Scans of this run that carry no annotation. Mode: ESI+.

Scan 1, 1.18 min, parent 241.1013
strong (>30%): 241.102
medium (5-30%): 129.057 161.093 181.095 145.087 156.107 137.095 205.189 225.103 225.168

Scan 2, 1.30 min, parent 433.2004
strong (>30%): 188.069 205.100 372.294 189.074
medium (5-30%): 222.056 159.083 227.075 320.153 245.036 141.056 233.076 132.076 169.082 246.137 188.036 225.111 433.207 186.081

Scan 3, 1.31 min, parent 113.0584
strong (>30%): 113.059 112.043

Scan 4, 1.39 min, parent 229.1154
strong (>30%): 229.115 183.113 118.084
medium (5-30%): 150.063 193.120 84.041 211.095 169.090 92.055 161.133 169.121 116.065 210.180 212.098 149.084

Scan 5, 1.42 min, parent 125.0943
strong (>30%): 125.092 107.086
medium (5-30%): 107.941 79.056 97.062 108.953 83.050

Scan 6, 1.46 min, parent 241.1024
strong (>30%): 241.103
medium (5-30%): 113.062 95.050 197.159 109.101 135.124 137.076 183.110 165.093 223.114 106.034 213.068 223.135
weak (<5%): 167.113

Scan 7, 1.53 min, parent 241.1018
strong (>30%): 113.068 232.027 164.155 124.037 223.138 183.096 231.048 109.064 125.097 174.983

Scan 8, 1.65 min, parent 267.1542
strong (>30%): 267.157 117.056
medium (5-30%): 185.050 232.108 245.020 146.004 231.054 207.113 251.035 147.043 227.012 251.111 248.122 143.162

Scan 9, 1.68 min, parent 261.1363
strong (>30%): 113.061 245.090 132.101 132.076 133.060 176.975 125.097 130.047 225.129 239.037 227.123
medium (5-30%): 195.017 246.100 161.087 243.156

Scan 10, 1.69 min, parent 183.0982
strong (>30%): 183.096 159.947
medium (5-30%): 156.139 140.959 159.969 147.077 107.091 155.108 125.067 151.050 97.970 95.047 95.086 141.956 142.962 167.099 178.981 113.021

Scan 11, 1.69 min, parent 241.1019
strong (>30%): 241.105
medium (5-30%): 207.144 173.081 107.086 200.156 181.041 165.072 183.088 181.083 166.084

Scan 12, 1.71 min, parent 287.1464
strong (>30%): 113.061
medium (5-30%): 255.122 147.077 235.085 183.118 271.055 271.202 269.206 114.063 269.242 253.182 257.721

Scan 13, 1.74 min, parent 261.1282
strong (>30%): 261.131 113.059
medium (5-30%): 151.077 183.072 230.008 95.051 143.097 227.150 181.051 243.194 259.213 160.860 227.051 127.076 244.108 114.053 225.147 255.094

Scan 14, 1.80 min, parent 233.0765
strong (>30%): 233.078
medium (5-30%): 177.004 131.071 197.024 173.125 199.070 171.111 217.130 215.027 137.061 151.032 213.967 107.084 109.070 185.120 199.098

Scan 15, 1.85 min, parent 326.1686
strong (>30%): 326.170
medium (5-30%): 156.075 95.048 309.231 194.101 95.065 297.130 310.233 213.150 324.118 181.127 307.185 265.153 308.066 307.123 165.108 265.069 225.099

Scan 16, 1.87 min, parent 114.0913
strong (>30%): 114.091
medium (5-30%): 114.110 113.094 113.021 113.055

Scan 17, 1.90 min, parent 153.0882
strong (>30%): 153.088
medium (5-30%): 95.051 125.057 107.049

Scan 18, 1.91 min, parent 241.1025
strong (>30%): 241.100
medium (5-30%): 181.081 220.119 180.061 136.040 183.137 212.057 204.117

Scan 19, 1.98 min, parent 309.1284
strong (>30%): 309.130
medium (5-30%): 307.155 269.121 292.248 293.204 186.978 199.175 130.052 165.093 291.125 174.081 241.969 306.739
weak (<5%): 301.052

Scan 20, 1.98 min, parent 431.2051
strong (>30%): 257.149 275.159 183.042
medium (5-30%): 130.050 329.116 201.057 240.121 276.165 373.103 111.081 258.154 233.076 331.097 221.042 349.172 234.083 84.093 223.094

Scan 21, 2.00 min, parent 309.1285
strong (>30%): 309.130
medium (5-30%): 115.086 264.152 183.104 191.118 95.057 289.076 293.219 113.062 209.107 117.091 163.108 275.195 303.139 186.105 269.131
weak (<5%): 291.217 237.123

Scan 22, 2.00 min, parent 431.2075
strong (>30%): 257.148 275.157 201.055 183.049 233.079 111.081 147.074 129.067 373.097 251.100 276.165 415.114
medium (5-30%): 82.049 219.066 252.120 269.078 329.112 287.055

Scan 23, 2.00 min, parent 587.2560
strong (>30%): 297.138 587.260 313.115 311.164 219.064 291.084 501.180 299.137 434.132 430.244 433.170 139.039 453.183 526.711
medium (5-30%): 276.144 301.119 327.132 277.115

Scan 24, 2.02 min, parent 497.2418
strong (>30%): 297.139 299.149
medium (5-30%): 123.061 251.121 307.129 343.992 216.093 276.069 280.118 281.134 343.110 254.954 177.017 298.122 301.222 405.019 255.081 412.156

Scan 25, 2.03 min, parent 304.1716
strong (>30%): 113.058 114.062
medium (5-30%): 213.086 292.105 173.091 287.146 113.038 130.063 285.068 93.072 139.046 159.072 257.041 272.178 288.133 116.041 167.071 273.079

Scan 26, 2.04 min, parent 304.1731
strong (>30%): 113.060
medium (5-30%): 114.065 175.115 185.128 286.168 96.081 110.087 107.060 167.071 285.111 104.068 146.014 193.061 285.212 207.096 223.090 239.050 259.024

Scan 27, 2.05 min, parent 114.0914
strong (>30%): 114.092
medium (5-30%): 113.117

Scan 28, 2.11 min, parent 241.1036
strong (>30%): 241.106
medium (5-30%): 164.078 113.040 181.045 189.029 99.046 111.046 162.100 222.121 115.076 176.118 210.032 223.069 224.123 145.096 207.067 223.048 165.054

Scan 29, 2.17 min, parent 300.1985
strong (>30%): 137.062 181.041 283.167
medium (5-30%): 209.116 227.180 245.120 241.087 245.167 275.017 280.080 195.039 285.074 154.080 147.073 166.989 203.066 298.143 129.064

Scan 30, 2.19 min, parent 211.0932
strong (>30%): 149.059
medium (5-30%): 119.088 146.995 111.090 113.987 193.122 105.033 141.037 136.086 95.084 98.974 155.066 161.019 135.115 185.085 195.064 135.080 195.126

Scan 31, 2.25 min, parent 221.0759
strong (>30%): 221.075
medium (5-30%): 125.057 155.068 187.128 147.079 115.065 183.018 137.048 205.112

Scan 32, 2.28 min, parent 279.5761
strong (>30%): 263.101 268.071 259.072 113.055 127.042 189.081 161.069 183.069
medium (5-30%): 133.048 235.118 114.052 185.018 208.051 180.069 188.985 215.136 264.216 268.049

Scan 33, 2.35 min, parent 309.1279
strong (>30%): 309.129
medium (5-30%): 179.046 162.022 233.104 307.128 275.122 284.103 218.100 255.160 163.021 249.108 185.077 291.260 292.213 204.106 291.199 139.050 229.156

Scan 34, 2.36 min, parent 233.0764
strong (>30%): 233.076
medium (5-30%): 178.081 115.099 139.075 217.148 137.061 102.059 157.083 227.051 135.080 162.023 179.064 217.077 133.099 177.004 98.972 217.107

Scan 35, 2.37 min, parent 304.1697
strong (>30%): 113.061 304.168 159.094 114.060
medium (5-30%): 230.137 260.028 287.134 272.089 274.103 207.033 205.096 275.122 213.030 123.045 144.040 239.105 287.075 86.095

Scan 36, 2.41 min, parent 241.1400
strong (>30%): 241.140
medium (5-30%): 197.129 172.095 132.100 143.107 165.910 181.124 147.115 162.102 153.093 188.985 173.118 207.102 107.085 169.018 93.070 195.103 207.138

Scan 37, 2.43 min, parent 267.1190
strong (>30%): 267.117 100.049 100.083 93.070 143.105 206.996 121.096 191.103 249.108 205.089 209.116
medium (5-30%): 249.146 222.118 231.111 165.091 231.136 137.064 234.088

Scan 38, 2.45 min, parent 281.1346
strong (>30%): 281.137 222.187 259.024 149.059 192.028
medium (5-30%): 120.081 110.073 111.046 127.112 181.086 121.085 270.131 257.031 263.137 141.082 254.750 139.053 173.133

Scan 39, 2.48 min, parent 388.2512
strong (>30%): 388.249 371.229 133.085 177.109 189.122
medium (5-30%): 197.086 230.128 330.936 353.168 135.103 371.779 371.871 167.107 386.251 176.101 209.156 373.170 190.087

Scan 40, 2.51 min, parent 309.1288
strong (>30%): 309.130
medium (5-30%): 307.147
weak (<5%): 307.121 111.084 239.038 289.114 156.044 167.066 195.096 140.983 243.160 195.156 243.088 187.074 227.037 271.183 195.058 223.111

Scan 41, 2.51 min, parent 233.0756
strong (>30%): 233.079 123.078 154.038 179.103
medium (5-30%): 169.090 139.079 216.143 227.956 168.144 199.135 215.091 123.118 103.041 197.123 173.081 211.026 152.075 200.083

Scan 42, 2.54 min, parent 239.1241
strong (>30%): 239.123 223.161 183.102 222.077 159.079 139.023 193.120 140.039 201.034 205.125 222.041
medium (5-30%): 111.078 163.069 222.118 105.058 107.068 165.093 139.109

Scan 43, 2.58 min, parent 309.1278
strong (>30%): 309.130
medium (5-30%): 271.167 278.117 307.184
weak (<5%): 193.118 265.143 291.166 245.079 289.100 250.077 214.159 122.086 291.224 121.067 139.046 169.052 233.120 274.169

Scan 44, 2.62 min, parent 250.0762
strong (>30%): 167.120 205.126 121.098 109.064 171.085 220.102 203.072 215.014 227.099 239.061 191.085 213.107 117.090 185.082 201.011 128.095 199.017 206.117

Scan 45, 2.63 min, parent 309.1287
strong (>30%): 309.131
medium (5-30%): 307.150 154.984 219.078 215.099 161.026 229.148 201.084 167.148 219.151 300.126 117.095 196.056 226.095 271.101 289.140 108.022 223.119

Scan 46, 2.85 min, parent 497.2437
strong (>30%): 241.104
medium (5-30%): 483.341 280.133 302.079 279.126 123.046 114.059 151.042 249.080 298.170 343.937 236.057 389.205 416.749 428.655 477.239 407.109 137.064

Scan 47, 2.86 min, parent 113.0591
strong (>30%): 113.060
weak (<5%): 113.191 112.708 112.945 113.295

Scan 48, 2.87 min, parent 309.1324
strong (>30%): 309.134
medium (5-30%): 228.094 307.153 245.070 111.082 261.122 237.029 292.159 233.169 237.091 242.102 176.057 241.112 289.144 295.043 213.129 262.149 182.061

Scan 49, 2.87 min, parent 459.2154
strong (>30%): 241.104 181.048 308.108
medium (5-30%): 181.095 272.096 265.079 140.046 343.104 264.156 378.088 191.073 205.075 328.174 427.659 423.210 443.217 457.126 155.086

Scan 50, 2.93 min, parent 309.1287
strong (>30%): 309.129
medium (5-30%): 162.022 273.176 85.063 304.065 307.160 118.016 149.081 116.017 228.048 175.117 181.049 156.069 181.126 87.033 117.086 118.096 141.089

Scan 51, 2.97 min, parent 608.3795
strong (>30%): 267.154 366.188
medium (5-30%): 548.974 437.173 591.364 282.099 606.669 605.223 269.159 342.711 442.163 356.183 366.140 534.204 365.128 156.076 111.082 290.194

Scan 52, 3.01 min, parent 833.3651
strong (>30%): 309.144 310.148
medium (5-30%): 400.192 572.180 309.094 413.054 181.043 417.103 276.059 415.129 476.122 568.302 577.213 254.169 429.159 459.040 478.215 485.283

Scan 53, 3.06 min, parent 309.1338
strong (>30%): 309.132
medium (5-30%): 237.092 291.101 149.117 139.057 307.156 289.136 95.092 222.068 202.122 99.081 202.080 249.089 307.213 167.040 180.075 290.129 231.077

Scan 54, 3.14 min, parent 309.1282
strong (>30%): 309.130
medium (5-30%): 307.154 293.134 307.205 275.172 100.083 173.059 251.136 289.130 191.085 275.096 291.124 291.162 101.978
weak (<5%): 162.079 210.153 203.140 245.144

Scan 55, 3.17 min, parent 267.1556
strong (>30%): 267.153
medium (5-30%): 121.095 161.137 247.084 207.136 93.074 250.155 249.932 251.022 125.070 151.076 251.124 182.116 85.065 99.045 101.059 141.091 165.097

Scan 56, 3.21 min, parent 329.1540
strong (>30%): 329.155 211.073
medium (5-30%): 253.142 265.159 251.136 253.093 167.112 327.136 165.074 121.093 196.100 125.085 203.107 311.114 282.132 314.169 183.083 226.095

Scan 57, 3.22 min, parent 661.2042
strong (>30%): 181.046 177.056 309.142 319.119 306.100
medium (5-30%): 383.079 308.099 363.187 367.223 273.084 276.081 653.709 199.055 349.167 279.137 307.188 352.980 140.045

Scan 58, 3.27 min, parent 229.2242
strong (>30%): 149.059 105.034 211.095
medium (5-30%): 150.066 184.168 106.036 212.100 208.134 229.227 95.084 175.114 205.997 215.023 105.011 211.067 169.075 184.187 160.115

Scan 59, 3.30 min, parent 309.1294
strong (>30%): 309.129
medium (5-30%): 291.137 193.159 85.060 291.205 260.131 109.065 169.041 173.986 113.061 283.077 307.168 116.114 165.090 191.143 211.148 103.075 173.120

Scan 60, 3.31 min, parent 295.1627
strong (>30%): 295.165 277.155 237.088
medium (5-30%): 279.140 121.040 195.073 159.089 278.163 155.098 211.073 211.136 149.100 197.125 125.057 133.066 213.091 293.143 161.084

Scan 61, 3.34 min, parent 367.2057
strong (>30%): 367.208
medium (5-30%): 349.195 365.191 309.174 251.123 365.048 226.176 252.131 350.208 235.143 166.053 247.094 206.174 249.152 316.167 153.090 201.113 247.141

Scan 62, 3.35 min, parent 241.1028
strong (>30%): 241.106
medium (5-30%): 183.080 197.117 207.132 225.101 227.117 225.149 149.091 159.036 97.101 223.130 97.066 223.095 109.066 133.101 223.161

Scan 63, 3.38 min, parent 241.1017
strong (>30%): 241.104
medium (5-30%): 167.109 172.068 111.082 225.102 225.146 164.086 202.052 187.134 207.130 223.215 95.085 151.072 181.121 195.167 224.989 223.096 113.059

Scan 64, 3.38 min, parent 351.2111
strong (>30%): 351.213
medium (5-30%): 333.206 227.126 349.194 85.029 110.033 264.149 249.102 261.077 293.174 97.064 235.125 289.090 178.084 222.121 272.112 265.147 113.032

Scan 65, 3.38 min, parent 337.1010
strong (>30%): 337.106 335.187
medium (5-30%): 255.119 213.103 87.005 167.020 119.944 123.041 311.174 281.181 106.079 176.075 197.195 210.951 310.107 133.083 120.081 180.040

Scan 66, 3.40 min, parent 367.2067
strong (>30%): 367.209
medium (5-30%): 251.127 365.191 123.076 365.154 252.128 293.134 178.017 317.266 253.141 110.070 309.160 209.144 249.147 341.838 165.083 195.101 336.261

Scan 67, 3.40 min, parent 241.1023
strong (>30%): 241.105
medium (5-30%): 125.083 95.086 184.111 134.096 205.157 191.000 198.094 111.040 164.043 223.060 223.133 133.033 195.109 223.167 109.105 135.082 137.092

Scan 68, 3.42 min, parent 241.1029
strong (>30%): 241.105
medium (5-30%): 171.132 125.097 176.093 195.134 161.097 194.086 207.130 156.109 222.115 238.093 184.108 198.147 224.176 234.097 163.115 138.101 151.086

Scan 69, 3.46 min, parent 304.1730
strong (>30%): 113.059
medium (5-30%): 251.111 269.205 269.172 281.073 113.027 234.097 266.168 114.123 283.157 287.115 287.152 137.061 259.113 260.092 237.086 243.088 225.146

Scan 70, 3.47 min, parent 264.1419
strong (>30%): 113.059
medium (5-30%): 247.120 133.083 149.125 153.048 167.069 219.110 114.070 101.047 219.142 179.074 180.998 248.122 217.069 243.020 201.124 143.102 193.083

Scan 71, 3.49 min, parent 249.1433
strong (>30%): 249.145
medium (5-30%): 218.047 238.078 84.082 233.111 169.106 150.967 153.086 163.039 233.135 163.075 191.099 203.180 231.105

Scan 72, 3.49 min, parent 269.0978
strong (>30%): 269.099 163.113
medium (5-30%): 209.130 223.125 165.128 121.100 251.189 119.088 181.102 105.034 175.096 85.027 247.101 249.146 261.099 251.127 259.165 252.160

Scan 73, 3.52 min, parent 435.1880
strong (>30%): 435.188 121.041 417.185
medium (5-30%): 418.193 190.076 253.179 188.039 107.052 231.099 239.099 123.078 253.107 237.106 248.169 203.061 228.145 401.156 121.028

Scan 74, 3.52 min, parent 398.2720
strong (>30%): 191.113 103.078 381.243 167.146 396.241 286.242 175.107 195.062 197.097 129.090 275.149 345.206 347.024 179.125 390.105 347.187 129.007 325.104

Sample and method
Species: Homo sapiens
Instrument: maXis
Time: Week 3
Clinical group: healthy
Method: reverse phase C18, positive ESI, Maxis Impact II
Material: skin swab, armpit
Data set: Lululemon clothes study
Tags: clothes, beauty
